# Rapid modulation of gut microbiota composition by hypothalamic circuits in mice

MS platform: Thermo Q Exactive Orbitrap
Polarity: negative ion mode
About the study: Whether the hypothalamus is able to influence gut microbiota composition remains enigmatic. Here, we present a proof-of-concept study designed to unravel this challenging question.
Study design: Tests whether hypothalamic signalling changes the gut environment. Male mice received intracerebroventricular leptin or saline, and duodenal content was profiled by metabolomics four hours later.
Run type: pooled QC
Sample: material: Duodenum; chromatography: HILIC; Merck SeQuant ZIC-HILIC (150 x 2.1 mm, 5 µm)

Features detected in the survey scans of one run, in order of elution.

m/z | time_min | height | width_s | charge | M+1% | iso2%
375.2756 | 1.39 | 6.4e5 | 16 | - | - | -
134.8959 | 1.39 | 6.1e5 | 16 | - | - | -
133.0155 | 1.39 | 6.0e5 | 16 | - | - | -
100.9347 | 1.39 | 5.8e5 | 16 | - | - | -
283.1549 | 1.39 | 3.7e5 | 13 | - | - | -
389.2548 | 1.39 | 3.6e5 | 13 | - | - | -
161.0830 | 1.39 | 2.8e5 | 13 | - | - | -
115.9220 | 1.39 | 2.2e5 | 20 | - | - | -
94.0054 | 1.39 | 2.0e5 | 20 | - | - | -
136.8928 | 1.39 | 1.9e5 | 26 | - | - | -
145.9247 | 1.39 | 1.6e5 | 16 | - | - | -
135.0212 | 1.39 | 1.5e5 | 10 | - | - | -
220.9630 | 1.39 | 1.3e5 | 23 | - | - | -
90.9808 | 1.39 | 1.3e5 | 39 | - | - | -
91.0095 | 1.39 | 1.2e5 | 47 | - | - | -
365.1976 | 1.39 | 8.7e4 | 36 | - | - | -
212.9799 | 1.39 | 7.9e4 | 92 | - | - | -
394.1955 | 1.39 | 7.7e4 | 29 | - | - | -
182.9228 | 1.39 | 7.0e4 | 121 | - | - | -
144.0677 | 1.45 | 5.6e5 | 10 | - | - | -
253.0499 | 1.45 | 3.6e5 | 16 | - | - | -
161.0466 | 1.45 | 3.4e5 | 13 | - | - | -
165.0315 | 1.45 | 1.9e5 | 26 | - | - | -
191.0104 | 1.45 | 1.6e5 | 23 | - | - | -
397.2243 | 1.45 | 6.5e4 | 26 | - | - | -
277.1224 | 1.50 | 6.5e5 | 13 | - | - | -
142.0520 | 1.50 | 3.9e5 | 10 | - | - | -
183.0053 | 1.50 | 2.9e5 | 20 | - | - | -
157.0518 | 1.50 | 2.7e5 | 29 | - | - | -
91.9905 | 1.50 | 2.5e5 | 23 | - | - | -
187.0620 | 1.50 | 2.2e5 | 13 | - | - | -
325.1843 | 1.50 | 2.0e5 | 16 | - | - | -
391.1790 | 1.50 | 2.0e5 | 16 | - | - | -
403.2348 | 1.50 | 1.9e5 | 10 | - | - | -
116.9084 | 1.50 | 1.9e5 | 13 | - | - | -
118.9054 | 1.50 | 1.6e5 | 13 | - | - | -
163.0411 | 1.50 | 1.2e5 | 16 | - | - | -
162.8951 | 1.50 | 7.9e4 | 16 | - | - | -
110.0009 | 1.50 | 7.6e4 | 33 | - | - | -
199.0618 | 1.50 | 7.5e4 | 16 | - | - | -
89.0290 | 1.55 | 5.0e5 | 13 | - | - | -
416.2112 | 1.55 | 2.4e5 | 16 | - | - | -
449.2216 | 1.55 | 2.3e5 | 10 | - | - | -
583.2952 | 1.55 | 1.6e5 | 19 | - | - | -
189.9505 | 1.55 | 1.2e5 | 23 | - | - | -
233.0491 | 1.55 | 1.0e5 | 13 | - | - | -
261.0911 | 1.61 | 3.3e5 | 10 | - | - | -
353.0336 | 1.61 | 2.4e5 | 13 | - | - | -
204.9819 | 1.66 | 3.5e5 | 16 | - | - | -
261.0071 | 1.66 | 3.5e5 | 19 | - | - | -
260.0231 | 1.66 | 3.1e5 | 13 | - | - | -
152.9972 | 1.72 | 5.8e5 | 16 | - | - | -
385.1868 | 1.72 | 4.4e5 | 13 | 1 | 21 | -
401.2186 | 1.72 | 4.1e5 | 23 | - | - | -
137.0369 | 1.72 | 4.0e5 | 10 | - | - | -
388.1798 | 1.72 | 2.1e5 | 10 | - | - | -
273.0372 | 1.72 | 2.0e5 | 20 | - | - | -
427.1987 | 1.72 | 1.3e5 | 13 | - | - | -
215.0564 | 1.72 | 6.4e4 | 26 | - | - | -
188.0936 | 1.77 | 4.9e5 | 16 | - | - | -
295.0670 | 1.77 | 4.4e5 | 16 | - | - | -
71.0140 | 1.77 | 4.1e5 | 13 | - | - | -
243.9681 | 1.77 | 3.6e5 | 23 | - | - | -
379.2126 | 1.77 | 3.1e5 | 13 | - | - | -
275.0233 | 1.77 | 2.7e5 | 16 | - | - | -
223.1014 | 1.77 | 2.1e5 | 13 | - | - | -
377.1973 | 1.77 | 1.8e5 | 16 | - | - | -
492.2784 | 1.77 | 1.7e5 | 13 | - | - | -
84.0096 | 1.77 | 1.5e5 | 16 | - | - | -
230.1036 | 1.77 | 1.4e5 | 20 | - | - | -
144.9609 | 1.77 | 8.2e4 | 39 | - | - | -
411.2028 | 1.77 | 7.0e4 | 26 | - | - | -
159.0310 | 1.83 | 4.9e5 | 16 | - | - | -
374.1393 | 1.83 | 4.5e5 | 10 | - | - | -
133.0519 | 1.83 | 3.3e5 | 16 | - | - | -
274.0388 | 1.88 | 6.3e5 | 13 | - | - | -
239.0620 | 1.88 | 5.6e5 | 16 | - | - | -
346.1695 | 1.88 | 4.9e5 | 13 | - | - | -
413.1818 | 1.88 | 4.6e5 | 13 | - | - | -
160.8431 | 1.88 | 4.2e5 | 30 | - | - | -
162.8403 | 1.88 | 3.8e5 | 23 | - | - | -
366.1016 | 1.88 | 3.5e5 | 13 | - | - | -
389.0914 | 1.88 | 3.2e5 | 13 | - | - | -
480.2787 | 1.88 | 2.9e5 | 13 | - | - | -
527.2675 | 1.88 | 1.8e5 | 23 | - | - | -
164.8372 | 1.88 | 1.1e5 | 20 | - | - | -
374.1645 | 1.88 | 1.0e5 | 13 | - | - | -
639.4119 | 1.88 | 9.8e4 | 16 | - | - | -
276.0182 | 1.88 | 8.0e4 | 29 | - | - | -
425.1817 | 1.88 | 6.2e4 | 16 | - | - | -
339.2001 | 1.88 | 4.3e4 | 30 | - | - | -
399.0393 | 1.93 | 6.3e5 | 13 | - | - | -
175.0258 | 1.93 | 6.1e5 | 16 | - | - | -
180.8799 | 1.93 | 5.8e5 | 13 | - | - | -
360.1487 | 1.93 | 4.9e5 | 13 | - | - | -
367.0861 | 1.93 | 4.5e5 | 13 | - | - | -
151.0445 | 1.93 | 2.7e5 | 16 | - | - | -
545.2781 | 1.93 | 2.7e5 | 20 | - | - | -
416.2112 | 1.93 | 2.5e5 | 13 | - | - | -
223.0093 | 1.93 | 2.5e5 | 20 | - | - | -
251.0594 | 1.93 | 2.4e5 | 20 | - | - | -
254.0213 | 1.93 | 2.3e5 | 16 | - | - | -
362.1644 | 1.93 | 1.9e5 | 20 | - | - | -
418.2269 | 1.93 | 1.3e5 | 20 | - | - | -
137.0005 | 1.93 | 7.2e4 | 66 | - | - | -
106.0422 | 1.99 | 3.0e5 | 13 | - | - | -
231.9923 | 2.04 | 3.6e5 | 10 | - | - | -
385.0201 | 2.04 | 3.0e5 | 10 | - | - | -
235.0652 | 2.04 | 2.1e5 | 13 | - | - | -
157.0152 | 2.04 | 1.8e5 | 13 | - | - | -
427.2561 | 2.04 | 1.6e5 | 10 | - | - | -
378.1596 | 2.04 | 1.1e5 | 17 | - | - | -
88.9884 | 2.04 | 6.2e4 | 56 | - | - | -
163.0162 | 2.04 | 5.2e4 | 36 | - | - | -
249.0252 | 2.10 | 6.6e5 | 20 | - | - | -
478.3167 | 2.10 | 3.1e5 | 13 | 1 | 42 | -
155.8753 | 2.10 | 2.8e5 | 33 | - | - | -
442.2302 | 2.10 | 2.6e5 | 13 | - | - | -
247.0758 | 2.10 | 2.4e5 | 10 | - | - | -
383.1713 | 2.10 | 2.1e5 | 13 | - | - | -
83.0142 | 2.10 | 1.8e5 | 13 | - | - | -
74.0249 | 2.10 | 1.6e5 | 10 | - | - | -
162.0241 | 2.10 | 1.6e5 | 10 | - | - | -
469.2806 | 2.10 | 1.5e5 | 26 | - | - | -
101.0254 | 2.10 | 1.3e5 | 23 | - | - | -
121.0308 | 2.10 | 5.9e4 | 75 | - | - | -
229.0887 | 2.10 | 4.4e4 | 30 | - | - | -
857.5208 | 2.10 | 4.0e4 | 20 | - | - | -
128.9302 | 2.10 | 3.9e4 | 13 | - | - | -
305.0700 | 2.16 | 6.1e5 | 20 | - | - | -
865.5052 | 2.16 | 6.0e5 | 13 | 1 | 52 | 21
532.2436 | 2.16 | 5.1e5 | 13 | - | - | -
109.0420 | 2.16 | 5.6e4 | 92 | - | - | -
133.0519 | 2.21 | 6.5e5 | 16 | - | - | -
91.0016 | 2.21 | 6.2e5 | 46 | - | - | -
224.0569 | 2.21 | 5.3e5 | 10 | - | - | -
289.0862 | 2.21 | 4.7e5 | 13 | - | - | -
464.3017 | 2.21 | 4.4e5 | 17 | - | - | -
472.2232 | 2.21 | 3.7e5 | 10 | - | - | -
631.3506 | 2.21 | 3.2e5 | 17 | 1 | 48 | -
308.1018 | 2.21 | 2.9e5 | 10 | - | - | -
277.0863 | 2.21 | 1.7e5 | 10 | - | - | -
286.1294 | 2.21 | 1.5e5 | 20 | - | - | -
117.0571 | 2.21 | 1.3e5 | 66 | - | - | -
841.5051 | 2.21 | 1.1e5 | 13 | - | - | -
291.0002 | 2.21 | 8.5e4 | 13 | - | - | -
493.2446 | 2.21 | 7.4e4 | 43 | - | - | -
510.2890 | 2.21 | 7.0e4 | 13 | - | - | -
73.9708 | 2.21 | 4.6e4 | 69 | - | - | -
134.0372 | 2.21 | 3.3e4 | 43 | - | - | -
181.0517 | 2.27 | 6.6e5 | 10 | - | - | -
491.2285 | 2.27 | 5.9e5 | 13 | - | - | -
349.0026 | 2.27 | 4.6e5 | 13 | - | - | -
330.1672 | 2.27 | 2.2e5 | 16 | - | - | -
549.2696 | 2.27 | 2.0e5 | 10 | - | - | -
366.1438 | 2.27 | 1.9e5 | 13 | - | - | -
356.1540 | 2.27 | 1.8e5 | 20 | - | - | -
529.2833 | 2.27 | 1.3e5 | 23 | - | - | -
645.3291 | 2.27 | 1.2e5 | 33 | - | - | -
183.0051 | 2.27 | 1.1e5 | 33 | - | - | -
515.3046 | 2.27 | 1.0e5 | 20 | - | - | -
659.3447 | 2.27 | 9.4e4 | 13 | - | - | -
531.2986 | 2.27 | 8.9e4 | 23 | - | - | -
318.1022 | 2.27 | 7.3e4 | 43 | - | - | -
164.0477 | 2.27 | 5.6e4 | 46 | - | - | -
319.1399 | 2.32 | 6.3e5 | 13 | - | - | -
376.1438 | 2.32 | 5.5e5 | 16 | 1 | 22 | -
229.1196 | 2.32 | 3.8e5 | 10 | - | - | -
253.0177 | 2.32 | 3.3e5 | 13 | - | - | -
202.0728 | 2.32 | 3.3e5 | 13 | - | - | -
275.0706 | 2.32 | 2.2e5 | 10 | - | - | -
374.1280 | 2.32 | 1.8e5 | 13 | - | - | -
427.2339 | 2.32 | 1.1e5 | 20 | - | - | -
384.1488 | 2.32 | 5.3e4 | 16 | - | - | -
387.1675 | 2.32 | 3.5e4 | 23 | - | - | -
351.0182 | 2.37 | 6.7e5 | 13 | - | - | -
132.8691 | 2.37 | 6.7e5 | 56 | - | - | -
232.0652 | 2.37 | 6.3e5 | 13 | - | - | -
146.0471 | 2.37 | 5.9e5 | 10 | - | - | -
150.9815 | 2.37 | 5.1e5 | 13 | - | - | -
276.0725 | 2.37 | 5.1e5 | 10 | - | - | -
178.0003 | 2.37 | 4.4e5 | 13 | - | - | -
388.1800 | 2.37 | 4.2e5 | 16 | 1 | 25 | -
134.8662 | 2.37 | 4.0e5 | 53 | - | - | -
242.9469 | 2.37 | 3.8e5 | 16 | - | - | -
214.9297 | 2.37 | 3.0e5 | 10 | - | - | -
347.1353 | 2.37 | 2.7e5 | 13 | - | - | -
244.9438 | 2.37 | 2.4e5 | 13 | - | - | -
793.5044 | 2.37 | 2.4e5 | 13 | 1 | 37 | -
298.9994 | 2.37 | 2.3e5 | 10 | - | - | -
381.2284 | 2.37 | 2.3e5 | 20 | - | - | -
136.8643 | 2.37 | 2.0e5 | 56 | - | - | -
390.1957 | 2.37 | 1.9e5 | 23 | - | - | -
152.9785 | 2.37 | 1.7e5 | 20 | - | - | -
295.0494 | 2.37 | 1.7e5 | 13 | - | - | -
245.1142 | 2.37 | 1.6e5 | 13 | - | - | -
369.0653 | 2.37 | 1.0e5 | 13 | - | - | -
795.5186 | 2.37 | 8.7e4 | 13 | - | - | -
497.2393 | 2.37 | 8.4e4 | 10 | - | - | -
439.0703 | 2.37 | 8.2e4 | 23 | - | - | -
169.0153 | 2.37 | 7.2e4 | 36 | - | - | -
410.1308 | 2.37 | 5.3e4 | 13 | - | - | -
552.2980 | 2.37 | 4.8e4 | 26 | - | - | -
334.1330 | 2.43 | 4.3e5 | 16 | - | - | -
503.2128 | 2.43 | 2.8e5 | 13 | - | - | -
223.0577 | 2.43 | 2.6e5 | 13 | - | - | -
450.1977 | 2.43 | 2.6e5 | 13 | 1 | 32 | -
540.3355 | 2.43 | 2.5e5 | 16 | 1 | 35 | -
423.1790 | 2.43 | 2.3e5 | 10 | - | - | -
495.2235 | 2.43 | 2.1e5 | 16 | - | - | -
463.1545 | 2.43 | 1.9e5 | 16 | - | - | -
417.2137 | 2.43 | 1.8e5 | 13 | - | - | -
403.1544 | 2.43 | 1.7e5 | 13 | - | - | -
196.0389 | 2.43 | 1.6e5 | 13 | - | - | -
376.1804 | 2.43 | 1.4e5 | 23 | - | - | -
357.1778 | 2.43 | 1.3e5 | 13 | - | - | -
545.2776 | 2.43 | 1.2e5 | 16 | - | - | -
420.1736 | 2.43 | 9.4e4 | 20 | - | - | -
160.8981 | 2.43 | 5.6e4 | 49 | - | - | -
90.9929 | 2.43 | 5.0e4 | 39 | - | - | -
154.0269 | 2.43 | 4.0e4 | 20 | - | - | -
203.0205 | 2.48 | 4.3e5 | 13 | - | - | -
538.3195 | 2.48 | 2.8e5 | 20 | 1 | 36 | -
346.1329 | 2.48 | 3.8e4 | 26 | - | - | -
92.0107 | 2.48 | 3.7e4 | 53 | - | - | -
262.0024 | 2.54 | 4.4e5 | 13 | - | - | -
367.0133 | 2.54 | 4.1e5 | 16 | - | - | -
271.0045 | 2.54 | 3.7e5 | 16 | - | - | -
445.2081 | 2.54 | 1.6e5 | 13 | - | - | -
183.0052 | 2.54 | 1.4e5 | 16 | - | - | -
127.0162 | 2.54 | 1.1e5 | 89 | - | - | -
80.9654 | 2.54 | 8.3e4 | 23 | - | - | -
255.0179 | 2.54 | 8.3e4 | 13 | - | - | -
389.2187 | 2.54 | 7.3e4 | 16 | - | - | -
113.0258 | 2.54 | 5.3e4 | 29 | - | - | -
623.3804 | 2.54 | 4.9e4 | 23 | - | - | -
89.0027 | 2.54 | 4.5e4 | 46 | - | - | -
133.0155 | 2.59 | 6.6e5 | 16 | - | - | -
237.0805 | 2.59 | 6.2e5 | 13 | - | - | -
145.0518 | 2.59 | 6.0e5 | 13 | - | - | -
554.3166 | 2.59 | 5.8e5 | 16 | 1 | 25 | -
144.9930 | 2.59 | 5.6e5 | 62 | - | - | -
771.5204 | 2.59 | 5.3e5 | 13 | 1 | 43 | 27
130.9312 | 2.59 | 4.9e5 | 16 | - | - | -
144.9246 | 2.59 | 4.5e5 | 209 | - | - | -
401.2044 | 2.59 | 4.2e5 | 13 | - | - | -
83.0255 | 2.59 | 4.1e5 | 56 | - | - | -
190.0189 | 2.59 | 3.8e5 | 10 | - | - | -
431.2291 | 2.59 | 3.6e5 | 20 | 1 | 20 | -
105.0205 | 2.59 | 3.5e5 | 16 | - | - | -
199.0200 | 2.59 | 3.4e5 | 10 | - | - | -
207.0516 | 2.59 | 3.1e5 | 13 | - | - | -
224.0417 | 2.59 | 2.9e5 | 10 | - | - | -
427.1975 | 2.59 | 2.6e5 | 16 | 1 | 22 | -
84.0097 | 2.59 | 2.5e5 | 26 | - | - | -
142.9998 | 2.59 | 2.5e5 | 10 | - | - | -
202.0729 | 2.59 | 2.5e5 | 16 | - | - | -
142.0521 | 2.59 | 2.0e5 | 30 | - | - | -
254.0153 | 2.59 | 1.9e5 | 49 | - | - | -
91.0292 | 2.59 | 1.8e5 | 36 | - | - | -
221.0307 | 2.59 | 1.8e5 | 20 | - | - | -
116.9300 | 2.59 | 1.7e5 | 26 | - | - | -
265.1477 | 2.59 | 1.4e5 | 20 | - | - | -
408.1340 | 2.59 | 1.4e5 | 13 | - | - | -
72.9932 | 2.59 | 1.4e5 | 13 | - | - | -
181.0187 | 2.59 | 1.3e5 | 20 | - | - | -
165.0237 | 2.59 | 1.3e5 | 16 | - | - | -
723.4988 | 2.59 | 1.3e5 | 16 | - | - | -
368.1178 | 2.59 | 1.2e5 | 16 | - | - | -
114.0210 | 2.59 | 1.1e5 | 16 | - | - | -
163.0412 | 2.59 | 1.1e5 | 20 | - | - | -
84.9437 | 2.59 | 1.1e5 | 16 | - | - | -
166.0156 | 2.59 | 1.1e5 | 46 | - | - | -
348.1486 | 2.59 | 1.1e5 | 16 | - | - | -
139.0049 | 2.59 | 1.1e5 | 16 | - | - | -
386.1644 | 2.59 | 1.1e5 | 20 | - | - | -
311.1688 | 2.59 | 9.9e4 | 26 | - | - | -
259.0224 | 2.59 | 9.5e4 | 20 | - | - | -
441.2134 | 2.59 | 9.2e4 | 23 | - | - | -
156.0063 | 2.59 | 8.9e4 | 82 | - | - | -
136.9925 | 2.59 | 8.5e4 | 16 | - | - | -
63.9925 | 2.59 | 8.4e4 | 13 | - | - | -
115.9220 | 2.59 | 7.8e4 | 196 | - | - | -
177.0237 | 2.59 | 7.3e4 | 29 | - | - | -
140.0366 | 2.59 | 7.3e4 | 62 | - | - | -
304.1227 | 2.59 | 7.1e4 | 16 | - | - | -
145.9247 | 2.59 | 6.9e4 | 65 | - | - | -
162.8951 | 2.59 | 6.8e4 | 29 | - | - | -
89.0293 | 2.59 | 6.7e4 | 39 | - | - | -
182.9749 | 2.59 | 6.3e4 | 33 | - | - | -
607.3482 | 2.59 | 5.7e4 | 13 | - | - | -
125.0005 | 2.59 | 5.4e4 | 39 | - | - | -
171.0675 | 2.59 | 5.3e4 | 29 | - | - | -
286.0413 | 2.59 | 5.2e4 | 36 | - | - | -
339.2002 | 2.59 | 4.8e4 | 33 | - | - | -
165.0204 | 2.59 | 4.6e4 | 26 | - | - | -
193.0511 | 2.65 | 5.4e5 | 13 | - | - | -
250.0680 | 2.65 | 4.8e5 | 10 | - | - | -
223.0650 | 2.65 | 4.4e5 | 16 | - | - | -
206.9973 | 2.65 | 3.9e5 | 13 | - | - | -
246.9920 | 2.65 | 3.9e5 | 16 | - | - | -
245.9842 | 2.65 | 3.6e5 | 16 | - | - | -
169.0516 | 2.65 | 3.5e5 | 59 | 1 | 9 | -
231.9319 | 2.65 | 3.3e5 | 49 | - | - | -
352.1219 | 2.65 | 3.0e5 | 13 | - | - | -
510.2900 | 2.65 | 2.5e5 | 13 | - | - | -
390.1592 | 2.65 | 2.2e5 | 13 | - | - | -
89.0281 | 2.65 | 2.0e5 | 39 | - | - | -
168.0676 | 2.65 | 1.9e5 | 10 | - | - | -
647.3446 | 2.65 | 1.7e5 | 16 | - | - | -
513.2519 | 2.65 | 1.7e5 | 16 | - | - | -
727.5298 | 2.65 | 1.4e5 | 13 | - | - | -
301.1405 | 2.65 | 1.4e5 | 13 | - | - | -
91.9906 | 2.65 | 1.3e5 | 16 | - | - | -
362.1647 | 2.65 | 1.2e5 | 23 | - | - | -
648.3478 | 2.65 | 1.2e5 | 10 | - | - | -
437.1811 | 2.65 | 1.2e5 | 26 | - | - | -
69.0095 | 2.65 | 1.1e5 | 23 | - | - | -
137.0369 | 2.65 | 1.1e5 | 23 | - | - | -
79.9568 | 2.65 | 1.0e5 | 20 | - | - | -
175.0034 | 2.65 | 9.8e4 | 33 | - | - | -
369.2144 | 2.65 | 9.7e4 | 13 | - | - | -
112.9920 | 2.65 | 9.6e4 | 26 | - | - | -
316.1515 | 2.65 | 8.3e4 | 20 | - | - | -
144.0678 | 2.65 | 8.3e4 | 36 | - | - | -
579.3908 | 2.65 | 7.8e4 | 13 | - | - | -
124.0715 | 2.65 | 7.4e4 | 23 | - | - | -
140.9818 | 2.65 | 7.1e4 | 26 | - | - | -
137.0256 | 2.65 | 6.8e4 | 52 | - | - | -
528.2630 | 2.65 | 6.2e4 | 16 | - | - | -
310.9320 | 2.65 | 6.1e4 | 46 | - | - | -
203.0567 | 2.65 | 5.6e4 | 49 | - | - | -
178.0274 | 2.65 | 5.5e4 | 30 | - | - | -
136.0163 | 2.65 | 4.9e4 | 102 | - | - | -
139.0160 | 2.65 | 4.6e4 | 76 | - | - | -
87.0117 | 2.65 | 4.3e4 | 23 | - | - | -
90.9868 | 2.65 | 2.8e4 | 26 | - | - | -
391.2702 | 2.65 | 2.8e4 | 33 | - | - | -
471.2421 | 2.70 | 1.2e5 | 13 | - | - | -
244.0287 | 2.70 | 1.2e5 | 16 | - | - | -
187.0257 | 2.70 | 9.3e4 | 16 | - | - | -
509.2396 | 2.70 | 5.4e4 | 26 | - | - | -
229.0130 | 2.70 | 5.1e4 | 46 | - | - | -
228.9018 | 2.70 | 4.2e4 | 46 | - | - | -
134.0504 | 2.76 | 5.4e5 | 13 | - | - | -
419.2287 | 2.76 | 2.6e5 | 16 | 1 | 31 | -
293.0778 | 2.76 | 2.4e5 | 13 | - | - | -
179.0029 | 2.76 | 2.2e5 | 29 | - | - | -
188.0571 | 2.76 | 1.4e5 | 13 | - | - | -
244.0465 | 2.76 | 1.2e5 | 13 | - | - | -
431.1921 | 2.76 | 1.2e5 | 16 | - | - | -
242.0285 | 2.76 | 6.3e4 | 16 | - | - | -
183.0573 | 2.76 | 5.7e4 | 62 | - | - | -
189.8586 | 2.76 | 3.8e4 | 13 | - | - | -
261.0071 | 2.81 | 5.2e5 | 16 | - | - | -
164.0132 | 2.81 | 4.3e5 | 16 | - | - | -
160.8431 | 2.81 | 3.8e5 | 30 | - | - | -
162.8402 | 2.81 | 3.5e5 | 26 | - | - | -
414.1995 | 2.81 | 2.5e5 | 16 | - | - | -
191.0319 | 2.81 | 2.4e5 | 16 | - | - | -
308.0986 | 2.81 | 2.2e5 | 20 | 1 | 18 | -
507.2233 | 2.81 | 2.0e5 | 13 | - | - | -
138.0572 | 2.81 | 1.5e5 | 26 | - | - | -
166.0101 | 2.81 | 1.5e5 | 13 | - | - | -
699.4993 | 2.81 | 1.1e5 | 20 | - | - | -
174.0418 | 2.81 | 1.0e5 | 13 | - | - | -
487.2366 | 2.81 | 6.1e4 | 16 | - | - | -
371.1352 | 2.81 | 5.7e4 | 13 | - | - | -
129.0325 | 2.81 | 5.6e4 | 36 | - | - | -
358.1625 | 2.81 | 5.4e4 | 13 | - | - | -
106.0058 | 2.81 | 4.8e4 | 209 | - | - | -
195.8116 | 2.81 | 4.5e4 | 36 | - | - | -
225.0617 | 2.81 | 3.4e4 | 29 | - | - | -
215.1041 | 2.87 | 5.9e5 | 13 | - | - | -
328.1879 | 2.87 | 4.8e5 | 13 | 1 | 22 | -
443.1925 | 2.87 | 2.6e5 | 13 | - | - | -
135.0324 | 2.87 | 2.4e5 | 46 | - | - | -
320.1173 | 2.87 | 1.6e5 | 23 | - | - | -
336.1487 | 2.87 | 1.6e5 | 13 | - | - | -
276.0547 | 2.87 | 1.3e5 | 20 | - | - | -
429.1767 | 2.87 | 1.3e5 | 20 | - | - | -
183.0051 | 2.87 | 1.2e5 | 42 | - | - | -
164.8371 | 2.87 | 1.1e5 | 30 | - | - | -
335.0232 | 2.87 | 1.1e5 | 13 | - | - | -
196.0212 | 2.87 | 8.9e4 | 10 | - | - | -
136.0527 | 2.87 | 8.1e4 | 29 | - | - | -
427.1071 | 2.87 | 6.6e4 | 13 | - | - | -
163.0161 | 2.87 | 4.1e4 | 42 | - | - | -
229.0875 | 2.87 | 3.5e4 | 29 | - | - | -
91.0019 | 2.92 | 5.8e5 | 56 | - | - | -
206.0447 | 2.92 | 5.2e5 | 13 | - | - | -
182.9978 | 2.92 | 2.8e5 | 52 | - | - | -
401.1817 | 2.92 | 2.0e5 | 16 | - | - | -
509.2752 | 2.92 | 1.7e5 | 26 | - | - | -
146.0471 | 2.92 | 1.3e5 | 16 | - | - | -
166.0476 | 2.92 | 1.3e5 | 13 | - | - | -
390.1229 | 2.92 | 9.6e4 | 17 | - | - | -
332.1178 | 2.92 | 9.5e4 | 23 | - | - | -
201.0888 | 2.92 | 5.5e4 | 13 | - | - | -
128.9303 | 2.92 | 4.5e4 | 72 | - | - | -
